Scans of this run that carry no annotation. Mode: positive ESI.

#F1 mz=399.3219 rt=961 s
59.0660 1
88.1129 2
98.9769 1
102.1289 2
109.1028 1
159.1185 1
173.0950 4
175.1074 1
180.9770 1
199.0732 4
214.9526 1
234.8993 2
234.9493 1
237.0093 1
255.1880 1
256.9628 18
269.1901 1
274.9740 5
279.0566 2
279.0935 1
292.9816 2
296.2949 4
299.1607 5
301.1425 1
320.9534 1
338.9665 43
339.0028 3
339.1551 6
356.9777 9
363.3007 1
380.9264 1
381.3141 20
382.3550 2
382.3732 1
382.4057 1
399.3233 100

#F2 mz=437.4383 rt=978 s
59.0632 6
88.1130 72
102.1296 8
117.0746 4
138.9418 4
149.0231 4
210.9638 11
214.9563 4
230.9304 5
255.0078 5
256.9650 100
272.9485 5
273.0185 4
274.9751 28
288.9969 4
290.9780 5
315.0003 4
316.9823 8
317.0030 5
317.0252 8
334.9878 5
335.0455 10
350.3323 13
377.0075 13
377.1200 12
377.2062 15
377.2241 3
377.2499 22
395.1466 5
395.1870 5
402.3101 5
402.3242 4
402.3488 5
420.3214 28
420.3680 7
437.4435 52

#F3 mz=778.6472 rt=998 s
116.1428 2
193.0143 3
209.0115 3
221.0477 11
237.0409 8
239.0582 3
253.0377 2
461.2851 3
473.3278 15
479.3016 3
489.3216 3
491.3391 18
507.3332 1
713.5720 1
725.6071 3
731.5847 3
743.6208 100
760.6436 3
761.6270 26
778.6589 80

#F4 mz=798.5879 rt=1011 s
113.1332 2
149.0229 22
167.0331 7
261.1474 4
279.1567 10
391.2834 100
408.3109 2
738.4200 1
798.5828 20

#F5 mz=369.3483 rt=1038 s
88.1116 3
93.0741 1
95.0843 1
102.1267 1
107.0881 1
109.1028 2
135.1151 3
147.1185 3
149.1308 1
161.1301 4
164.9527 26
175.1483 2
178.9600 2
182.9627 9
192.9582 10
221.0062 5
249.0011 1
249.0384 2
264.9977 1
266.9786 100
311.1182 4
327.0747 3
334.2805 3
352.1907 1
369.3497 67

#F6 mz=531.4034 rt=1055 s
57.0714 1
71.0860 1
105.0020 6
111.1178 1
149.0159 2
273.1908 6
291.1977 2
339.0778 3
345.2082 9
357.0897 4
383.0082 1
429.1662 1
471.0188 1
471.1839 3
471.1993 5
531.4061 100

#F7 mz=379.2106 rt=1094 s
98.9745 3
101.0598 3
112.9238 1
113.1299 2
128.0711 1
149.0227 20
154.9301 7
172.9412 8
172.9556 4
196.9396 5
200.9687 2
214.9532 100
214.9874 2
216.9557 2
232.9663 27
233.0349 1
240.9881 2
246.9622 2
256.8785 2
256.9622 24
256.9998 14
258.9430 8
258.9663 8
258.9793 1
260.9492 3
274.9756 10
275.0136 16
276.9536 12
276.9782 3
293.0107 6
316.8982 2
318.9756 4
318.9991 5
319.0210 4
319.1924 3
337.0170 2

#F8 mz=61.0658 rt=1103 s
61.0306 22
61.0489 100

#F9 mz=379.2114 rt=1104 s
98.9775 2
149.0227 16
154.9314 6
172.9431 13
188.8878 1
196.9410 5
198.9644 1
214.9536 100
216.9808 1
230.9003 1
232.9628 15
232.9787 2
234.9605 1
250.9735 2
256.9161 2
256.9652 27
257.0007 9
257.9691 2
258.9462 10
258.9640 15
261.1519 2
274.9250 1
274.9750 11
275.0104 10
276.9505 2
276.9703 8
318.9555 5
318.9832 2
318.9984 12
319.1577 2
336.9907 5
337.0303 1
337.1521 1

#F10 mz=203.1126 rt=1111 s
82.9982 70
101.0088 100
101.9517 9
111.0020 9
119.0182 18
143.0189 26
143.0338 4
143.0544 44
146.0754 1
151.0796 1
155.0818 1
157.0866 1
161.0279 14
161.0360 2
161.0673 31
162.0651 2
167.0748 5

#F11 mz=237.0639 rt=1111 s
54.9882 3
71.9540 3
88.1119 2
88.9377 3
96.9976 2
98.9759 100
99.0151 3
101.0659 1
114.9520 1
116.9682 9
116.9849 7
117.0244 4
125.0599 4
158.9961 53
159.0304 23
165.0704 2
177.0065 12
177.0409 8
177.0804 5
195.0323 7
195.0469 8
219.0047 2
219.0177 7
219.0527 8
219.0915 2

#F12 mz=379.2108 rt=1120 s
98.9753 2
112.9225 1
149.0230 11
154.9319 5
172.9433 13
196.9419 5
198.9597 2
214.9527 100
232.9641 21
249.0702 1
250.9743 2
256.9631 25
256.9998 8
257.9666 2
258.9570 23
261.1437 1
274.9733 8
275.0093 11
276.9642 9
293.0305 1
318.9738 2
319.0007 6
319.1495 1
336.9740 1
337.0154 3
379.2101 3

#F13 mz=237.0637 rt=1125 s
54.9880 2
56.9669 3
71.9532 3
88.1121 2
98.9761 100
99.0106 2
116.9677 7
116.9863 6
117.0242 2
157.0529 1
158.9962 58
159.0331 30
177.0071 15
177.0427 8
177.0770 2
195.0360 9
219.0198 5
219.0543 13
219.0896 4

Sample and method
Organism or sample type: Rattus norvegicus
Time: 52 weeks of diet
Feeding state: Fed
Treatment: caloric restriction 40%
Genotype: high capacity runner
Material: plasma
Method: reversed phase LC-QTOF
Study: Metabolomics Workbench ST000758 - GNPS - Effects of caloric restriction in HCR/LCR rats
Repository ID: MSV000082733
